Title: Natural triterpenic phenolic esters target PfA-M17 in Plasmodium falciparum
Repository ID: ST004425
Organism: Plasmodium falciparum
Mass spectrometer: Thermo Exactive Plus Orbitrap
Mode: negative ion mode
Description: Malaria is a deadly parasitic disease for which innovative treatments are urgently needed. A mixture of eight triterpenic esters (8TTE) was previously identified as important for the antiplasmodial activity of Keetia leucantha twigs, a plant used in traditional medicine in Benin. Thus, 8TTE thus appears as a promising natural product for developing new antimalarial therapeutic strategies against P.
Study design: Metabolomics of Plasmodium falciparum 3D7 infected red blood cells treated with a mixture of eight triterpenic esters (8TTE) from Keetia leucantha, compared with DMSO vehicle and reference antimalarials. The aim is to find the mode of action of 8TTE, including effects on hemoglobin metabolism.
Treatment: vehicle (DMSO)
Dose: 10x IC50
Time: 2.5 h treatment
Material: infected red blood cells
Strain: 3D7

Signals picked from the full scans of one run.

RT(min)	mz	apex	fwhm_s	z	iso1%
18.34	469.291	2.0e6	3	1	27
18.34	284.150	1.4e6	10	1	17
18.34	332.223	1.2e6	4	1	21
18.34	452.313	9.1e5	7	1	26
18.34	277.132	5.8e5	4	-	-
18.34	530.333	5.4e5	4	-	-
18.34	564.437	5.3e5	12	-	-
18.35	438.286	1.5e6	4	1	23
18.35	536.370	1.3e6	6	1	29
18.35	483.343	7.2e5	17	-	-
18.35	537.354	6.8e5	7	1	35
18.35	455.348	6.2e5	11	-	-
18.35	482.359	5.9e5	6	1	31
18.35	468.297	5.4e5	4	-	-
18.36	482.323	2.0e6	3	1	28
18.36	251.176	1.8e6	6	1	16
18.36	550.385	6.9e5	4	1	33
18.36	493.328	6.3e5	17	1	31
18.36	578.453	5.3e5	4	1	29
18.36	345.194	4.9e5	4	-	-
18.36	451.317	5.0e6	4	1	28
18.36	543.364	1.0e6	7	1	29
18.36	315.265	1.0e6	7	1	19
18.36	487.338	8.5e5	6	1	28
18.36	554.380	5.0e5	6	-	-
18.37	397.306	3.3e6	9	1	23
18.37	266.140	2.8e6	5	1	15
18.37	468.116	6.9e5	7	2	56
18.37	293.187	6.8e5	6	-	-
18.38	311.197	2.7e6	6	1	18
18.38	352.249	1.6e6	6	1	21
18.38	440.301	8.5e5	7	1	23
18.38	459.296	6.4e5	4	-	-
18.40	437.302	5.1e6	10	1	28
18.40	467.312	2.9e6	6	1	25
18.40	296.223	1.5e6	5	1	18
18.40	509.322	1.1e6	6	1	28
18.41	344.244	2.9e6	11	1	16
18.41	395.291	2.5e6	10	1	26
18.41	481.328	1.6e6	11	1	31
18.41	456.296	1.3e6	10	-	-
18.41	401.338	7.7e5	14	1	25
18.41	556.359	6.4e5	6	1	35
18.41	937.239	6.3e5	7	1	56
18.42	528.353	3.1e6	4	1	28
18.42	298.193	1.3e6	5	-	-
18.42	612.422	7.1e5	7	1	34
18.42	628.417	5.5e5	4	-	-
18.42	424.090	5.4e5	8	-	-
18.42	581.380	4.9e5	5	-	-
18.43	553.385	6.4e5	7	1	31
18.43	475.278	5.0e5	4	-	-
18.44	523.338	2.8e6	5	1	29
18.44	595.396	1.4e6	5	1	35
18.45	334.179	1.7e6	6	1	17
18.45	527.369	1.6e6	7	1	31
18.45	541.385	1.3e6	5	1	30
18.45	368.243	9.3e5	6	1	21
18.45	404.226	7.4e5	6	-	-
18.45	567.400	6.4e5	6	1	29
18.45	545.380	6.2e5	7	1	28
18.46	428.312	1.7e6	13	1	25
18.46	557.380	1.2e6	6	1	31
18.46	598.442	7.3e5	6	1	37
18.47	495.307	6.4e5	5	1	31
18.47	262.121	5.5e5	6	-	-
18.47	332.207	5.4e5	35	-	-
18.48	335.210	5.7e5	6	-	-
18.50	526.385	1.3e6	8	1	30
18.50	469.364	9.7e5	11	1	27
18.50	360.292	8.2e5	5	-	-
18.50	294.243	8.9e5	7	1	21
18.50	250.181	6.4e5	11	-	-
18.50	601.406	5.3e5	9	1	36
18.51	382.307	6.5e5	6	1	21
18.51	318.191	6.1e5	7	-	-
18.53	319.215	6.8e5	6	-	-
18.54	510.390	1.9e6	7	1	33
18.54	331.238	7.1e5	5	1	28
18.54	283.238	5.4e5	5	-	-
18.55	425.338	1.7e6	6	1	26
18.55	345.239	1.4e6	14	-	-
18.55	285.181	1.1e6	6	-	-
18.55	282.214	5.1e5	7	-	-
18.56	511.374	3.2e6	5	1	28
18.56	581.416	2.2e6	6	1	33
18.56	438.285	1.2e6	4	1	24
18.56	583.468	1.0e6	6	1	33
18.56	386.254	7.0e5	12	-	-
18.56	331.223	6.7e5	21	-	-
18.56	512.369	6.4e5	14	-	-
18.56	493.364	5.1e5	7	-	-
18.57	573.406	4.6e6	4	1	35
18.57	370.259	3.4e6	5	1	23
18.57	567.473	3.0e6	6	1	34
18.57	565.421	2.0e6	4	1	34
18.57	284.150	2.0e6	5	1	16
18.57	539.369	1.7e6	7	1	29
18.57	444.296	8.8e5	8	1	29
18.58	318.183	4.1e6	5	1	17
